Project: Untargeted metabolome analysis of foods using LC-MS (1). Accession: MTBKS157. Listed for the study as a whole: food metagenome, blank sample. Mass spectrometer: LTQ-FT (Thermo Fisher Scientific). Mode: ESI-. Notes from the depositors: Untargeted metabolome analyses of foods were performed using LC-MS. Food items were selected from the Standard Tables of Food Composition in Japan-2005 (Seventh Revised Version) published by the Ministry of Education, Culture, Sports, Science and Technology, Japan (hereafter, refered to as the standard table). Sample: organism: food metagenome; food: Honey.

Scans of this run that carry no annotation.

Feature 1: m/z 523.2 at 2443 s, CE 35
| Mass | Int. |
| ---: | ---: |
| 155.0 | 66 |
| 199.1 | 529 |
| 223.1 | 46 |
| 241.1 | 24 |
| 253.1 | 24 |
| 297.1 | 33 |
| 301.3 | 27 |
| 321.1 | 28 |
| 323.1 | 35 |
| 341.2 | 56 |
| 343.2 | 307 |
| 361.3 | 999 |
| 403.2 | 75 |
| 433.3 | 407 |
| 463.2 | 302 |
| 479.5 | 49 |
| 493.4 | 31 |
| 505.3 | 220 |

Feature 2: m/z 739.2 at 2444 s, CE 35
| Mass | Int. |
| ---: | ---: |
| 255.0 | 171 |
| 256.1 | 95 |
| 257.2 | 162 |
| 283.4 | 93 |
| 284.1 | 674 |
| 285.1 | 999 |
| 286.1 | 309 |
| 309.1 | 59 |
| 327.1 | 172 |
| 328.1 | 65 |
| 393.1 | 259 |
| 394.2 | 190 |
| 473.3 | 77 |
| 474.3 | 61 |
| 575.2 | 705 |
| 576.2 | 687 |
| 593.3 | 139 |
| 594.3 | 130 |

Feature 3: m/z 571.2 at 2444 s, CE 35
| Mass | Int. |
| ---: | ---: |
| 305.2 | 251 |
| 309.4 | 218 |
| 349.4 | 269 |
| 391.2 | 202 |
| 393.2 | 251 |
| 409.2 | 399 |
| 415.4 | 193 |
| 481.3 | 188 |
| 483.0 | 209 |
| 491.5 | 501 |
| 493.2 | 180 |
| 498.6 | 285 |
| 509.6 | 206 |
| 510.3 | 254 |
| 525.2 | 606 |
| 551.0 | 222 |
| 553.3 | 999 |
| 561.9 | 355 |

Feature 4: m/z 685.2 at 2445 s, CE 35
| Mass | Int. |
| ---: | ---: |
| 199.0 | 202 |
| 287.1 | 83 |
| 323.0 | 91 |
| 343.1 | 260 |
| 361.3 | 429 |
| 403.1 | 100 |
| 433.3 | 75 |
| 463.2 | 120 |
| 503.3 | 208 |
| 505.4 | 267 |
| 523.3 | 999 |
| 565.5 | 124 |
| 595.3 | 465 |
| 625.2 | 619 |
| 640.5 | 75 |
| 641.4 | 63 |
| 667.2 | 654 |
| 668.3 | 65 |

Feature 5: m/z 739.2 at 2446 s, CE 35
| Mass | Int. |
| ---: | ---: |
| 227.1 | 28 |
| 255.1 | 238 |
| 257.1 | 128 |
| 283.5 | 71 |
| 284.1 | 668 |
| 285.1 | 736 |
| 309.2 | 66 |
| 326.0 | 56 |
| 327.2 | 152 |
| 339.1 | 63 |
| 351.2 | 54 |
| 357.1 | 41 |
| 393.2 | 351 |
| 445.3 | 35 |
| 473.2 | 162 |
| 557.3 | 65 |
| 575.3 | 999 |
| 593.3 | 252 |

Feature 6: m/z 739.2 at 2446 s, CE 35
| Mass | Int. |
| ---: | ---: |
| 255.1 | 238 |
| 256.0 | 63 |
| 257.1 | 168 |
| 283.4 | 110 |
| 284.1 | 732 |
| 285.1 | 999 |
| 286.2 | 174 |
| 309.2 | 89 |
| 326.0 | 65 |
| 327.1 | 245 |
| 351.2 | 78 |
| 393.2 | 407 |
| 394.2 | 97 |
| 473.2 | 159 |
| 575.2 | 940 |
| 576.4 | 406 |
| 593.2 | 258 |
| 594.3 | 111 |

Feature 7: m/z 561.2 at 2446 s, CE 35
| Mass | Int. |
| ---: | ---: |
| 201.2 | 73 |
| 303.1 | 31 |
| 345.2 | 62 |
| 361.3 | 23 |
| 363.2 | 999 |
| 435.0 | 43 |
| 464.9 | 54 |
| 507.2 | 46 |
| 517.3 | 33 |
| 525.0 | 321 |

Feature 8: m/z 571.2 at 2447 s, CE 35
| Mass | Int. |
| ---: | ---: |
| 316.1 | 159 |
| 327.3 | 170 |
| 346.2 | 233 |
| 391.3 | 713 |
| 393.6 | 231 |
| 409.1 | 999 |
| 413.8 | 353 |
| 438.1 | 236 |
| 468.1 | 378 |
| 480.7 | 173 |
| 481.4 | 166 |
| 483.2 | 334 |
| 490.5 | 173 |
| 511.7 | 309 |
| 527.3 | 710 |
| 536.3 | 162 |
| 551.4 | 293 |
| 553.2 | 618 |

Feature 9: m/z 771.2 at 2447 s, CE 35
| Mass | Int. |
| ---: | ---: |
| 255.0 | 76 |
| 271.1 | 183 |
| 299.0 | 84 |
| 300.0 | 472 |
| 301.1 | 456 |
| 367.2 | 108 |
| 383.2 | 43 |
| 409.2 | 134 |
| 427.3 | 134 |
| 445.0 | 94 |
| 573.1 | 142 |
| 591.2 | 502 |
| 607.2 | 60 |
| 609.3 | 569 |
| 625.2 | 999 |
| 626.3 | 78 |
| 689.9 | 41 |
| 753.2 | 55 |

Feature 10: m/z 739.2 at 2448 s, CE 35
| Mass | Int. |
| ---: | ---: |
| 255.0 | 270 |
| 256.1 | 82 |
| 257.1 | 142 |
| 283.3 | 77 |
| 284.1 | 845 |
| 285.1 | 999 |
| 286.1 | 267 |
| 326.1 | 72 |
| 327.1 | 227 |
| 328.1 | 61 |
| 339.1 | 72 |
| 393.2 | 328 |
| 394.2 | 133 |
| 473.2 | 96 |
| 575.2 | 827 |
| 576.2 | 692 |
| 593.2 | 270 |
| 594.3 | 159 |

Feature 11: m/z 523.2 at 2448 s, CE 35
| Mass | Int. |
| ---: | ---: |
| 155.2 | 24 |
| 199.1 | 25 |
| 200.3 | 24 |
| 201.2 | 56 |
| 343.4 | 48 |
| 345.4 | 143 |
| 347.3 | 23 |
| 361.3 | 25 |
| 363.2 | 999 |
| 405.3 | 92 |
| 435.3 | 166 |
| 465.3 | 254 |
| 507.4 | 81 |

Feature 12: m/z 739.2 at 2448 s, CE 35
| Mass | Int. |
| ---: | ---: |
| 255.1 | 230 |
| 256.1 | 141 |
| 257.1 | 149 |
| 284.1 | 553 |
| 285.1 | 999 |
| 286.1 | 656 |
| 287.1 | 127 |
| 327.1 | 175 |
| 328.2 | 138 |
| 393.2 | 196 |
| 394.2 | 305 |
| 474.1 | 116 |
| 575.2 | 304 |
| 576.2 | 870 |
| 577.2 | 550 |
| 594.3 | 257 |
| 595.3 | 121 |
| 621.3 | 117 |

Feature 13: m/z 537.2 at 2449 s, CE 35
| Mass | Int. |
| ---: | ---: |
| 327.2 | 307 |
| 341.4 | 117 |
| 359.5 | 151 |
| 369.2 | 170 |
| 375.1 | 391 |
| 381.4 | 127 |
| 417.3 | 276 |
| 436.2 | 109 |
| 445.3 | 176 |
| 447.1 | 999 |
| 463.6 | 363 |
| 476.7 | 321 |
| 477.3 | 912 |
| 489.1 | 295 |
| 491.3 | 122 |
| 493.1 | 180 |
| 501.4 | 371 |
| 519.2 | 383 |

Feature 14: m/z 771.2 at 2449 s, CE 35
| Mass | Int. |
| ---: | ---: |
| 255.0 | 65 |
| 271.1 | 202 |
| 285.1 | 46 |
| 293.3 | 33 |
| 300.1 | 340 |
| 301.0 | 386 |
| 355.2 | 41 |
| 367.1 | 155 |
| 427.2 | 80 |
| 445.3 | 60 |
| 535.3 | 37 |
| 573.2 | 60 |
| 591.2 | 334 |
| 609.3 | 362 |
| 610.4 | 31 |
| 625.2 | 999 |
| 626.1 | 37 |
| 753.2 | 78 |

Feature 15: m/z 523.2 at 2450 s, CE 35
| Mass | Int. |
| ---: | ---: |
| 199.0 | 50 |
| 200.2 | 30 |
| 201.2 | 102 |
| 341.2 | 22 |
| 343.4 | 27 |
| 344.4 | 26 |
| 345.3 | 196 |
| 362.2 | 72 |
| 363.3 | 999 |
| 405.2 | 43 |
| 435.3 | 155 |
| 465.2 | 183 |
| 507.3 | 167 |

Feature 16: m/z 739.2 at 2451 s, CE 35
| Mass | Int. |
| ---: | ---: |
| 255.2 | 217 |
| 256.1 | 141 |
| 257.1 | 135 |
| 258.2 | 70 |
| 284.1 | 469 |
| 285.1 | 999 |
| 286.2 | 488 |
| 327.2 | 136 |
| 328.1 | 126 |
| 393.3 | 205 |
| 394.2 | 254 |
| 473.2 | 75 |
| 474.2 | 113 |
| 575.3 | 281 |
| 576.3 | 951 |
| 577.3 | 251 |
| 593.3 | 78 |
| 594.3 | 215 |

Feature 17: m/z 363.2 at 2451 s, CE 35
| Mass | Int. |
| ---: | ---: |
| 143.1 | 163 |
| 160.8 | 31 |
| 201.1 | 999 |
| 243.2 | 26 |
| 273.1 | 334 |
| 303.2 | 419 |
| 327.3 | 50 |
| 333.2 | 39 |
| 345.1 | 300 |

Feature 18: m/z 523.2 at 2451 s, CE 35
| Mass | Int. |
| ---: | ---: |
| 155.4 | 479 |
| 178.9 | 310 |
| 199.1 | 646 |
| 200.1 | 999 |
| 236.0 | 334 |
| 305.1 | 379 |
| 341.3 | 267 |
| 343.2 | 683 |
| 344.1 | 640 |
| 361.3 | 772 |
| 362.5 | 530 |
| 434.2 | 587 |
| 451.2 | 277 |
| 463.2 | 328 |
| 464.3 | 788 |
| 484.1 | 520 |
| 506.3 | 477 |
| 507.5 | 317 |

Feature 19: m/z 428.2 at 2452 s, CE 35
| Mass | Int. |
| ---: | ---: |
| 280.2 | 329 |
| 281.2 | 131 |
| 324.1 | 999 |
| 325.1 | 345 |

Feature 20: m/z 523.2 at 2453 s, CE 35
| Mass | Int. |
| ---: | ---: |
| 199.1 | 115 |
| 200.0 | 45 |
| 201.1 | 100 |
| 341.3 | 26 |
| 343.1 | 32 |
| 344.2 | 65 |
| 345.3 | 207 |
| 347.2 | 25 |
| 361.4 | 55 |
| 362.4 | 126 |
| 363.2 | 999 |
| 405.3 | 69 |
| 434.2 | 31 |
| 435.3 | 135 |
| 465.3 | 292 |
| 506.3 | 45 |
| 507.3 | 145 |
| 508.2 | 25 |

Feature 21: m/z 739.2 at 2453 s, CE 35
| Mass | Int. |
| ---: | ---: |
| 255.0 | 172 |
| 256.2 | 113 |
| 257.1 | 144 |
| 284.1 | 599 |
| 285.1 | 999 |
| 286.1 | 512 |
| 287.2 | 103 |
| 327.1 | 193 |
| 328.2 | 183 |
| 393.1 | 164 |
| 394.2 | 252 |
| 395.2 | 104 |
| 474.1 | 92 |
| 575.2 | 260 |
| 576.2 | 944 |
| 577.3 | 351 |
| 594.3 | 209 |
| 595.3 | 114 |

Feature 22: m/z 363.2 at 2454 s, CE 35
| Mass | Int. |
| ---: | ---: |
| 143.0 | 186 |
| 160.8 | 35 |
| 201.2 | 999 |
| 243.2 | 45 |
| 273.1 | 397 |
| 303.2 | 324 |
| 327.3 | 30 |
| 345.2 | 353 |

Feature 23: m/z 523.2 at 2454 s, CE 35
| Mass | Int. |
| ---: | ---: |
| 199.1 | 999 |
| 200.1 | 634 |
| 223.2 | 134 |
| 265.1 | 144 |
| 306.2 | 92 |
| 341.2 | 242 |
| 342.2 | 176 |
| 343.2 | 528 |
| 344.2 | 834 |
| 361.2 | 846 |
| 362.3 | 457 |
| 433.2 | 185 |
| 434.2 | 388 |
| 462.5 | 95 |
| 463.3 | 109 |
| 464.4 | 392 |
| 505.3 | 187 |
| 506.4 | 395 |

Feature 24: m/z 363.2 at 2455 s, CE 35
| Mass | Int. |
| ---: | ---: |
| 143.0 | 187 |
| 161.1 | 32 |
| 201.1 | 999 |
| 243.1 | 43 |
| 273.1 | 409 |
| 303.2 | 303 |
| 319.3 | 29 |
| 327.1 | 54 |
| 333.1 | 23 |
| 345.2 | 399 |

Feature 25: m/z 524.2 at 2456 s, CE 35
| Mass | Int. |
| ---: | ---: |
| 155.1 | 137 |
| 179.1 | 147 |
| 199.1 | 767 |
| 200.0 | 521 |
| 224.2 | 138 |
| 341.2 | 222 |
| 342.3 | 151 |
| 343.2 | 725 |
| 344.2 | 999 |
| 361.4 | 498 |
| 362.3 | 789 |
| 433.6 | 317 |
| 434.3 | 632 |
| 446.4 | 110 |
| 463.2 | 129 |
| 464.2 | 599 |
| 505.1 | 118 |
| 506.3 | 487 |

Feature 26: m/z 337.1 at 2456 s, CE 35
| Mass | Int. |
| ---: | ---: |
| 163.0 | 56 |
| 191.0 | 999 |

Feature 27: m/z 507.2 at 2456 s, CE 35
| Mass | Int. |
| ---: | ---: |
| 161.2 | 72 |
| 201.0 | 81 |
| 243.2 | 69 |
| 285.3 | 77 |
| 327.0 | 417 |
| 344.7 | 922 |
| 345.4 | 999 |
| 381.2 | 93 |
| 387.3 | 208 |
| 406.8 | 78 |
| 411.2 | 156 |
| 416.4 | 84 |
| 417.1 | 398 |
| 443.3 | 79 |
| 447.2 | 238 |
| 460.9 | 164 |
| 463.1 | 141 |
| 489.1 | 726 |

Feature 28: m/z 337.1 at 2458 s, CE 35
| Mass | Int. |
| ---: | ---: |
| 163.0 | 52 |
| 191.0 | 999 |

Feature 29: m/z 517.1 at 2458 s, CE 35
| Mass | Int. |
| ---: | ---: |
| 265.1 | 133 |
| 297.1 | 191 |
| 318.0 | 135 |
| 325.2 | 175 |
| 339.5 | 135 |
| 407.8 | 366 |
| 416.3 | 133 |
| 457.3 | 524 |
| 459.1 | 167 |
| 471.2 | 472 |
| 473.3 | 999 |
| 481.1 | 152 |
| 484.9 | 157 |
| 487.1 | 155 |
| 489.4 | 245 |
| 498.8 | 251 |
| 499.4 | 211 |
| 500.1 | 458 |

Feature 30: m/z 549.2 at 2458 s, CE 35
| Mass | Int. |
| ---: | ---: |
| 267.1 | 69 |
| 301.4 | 47 |
| 322.9 | 39 |
| 327.2 | 70 |
| 339.8 | 44 |
| 349.3 | 341 |
| 351.4 | 47 |
| 387.2 | 235 |
| 421.1 | 39 |
| 429.2 | 41 |
| 453.4 | 43 |
| 458.2 | 56 |
| 459.2 | 179 |
| 487.0 | 38 |
| 489.3 | 363 |
| 503.3 | 999 |
| 522.2 | 50 |
| 531.4 | 89 |
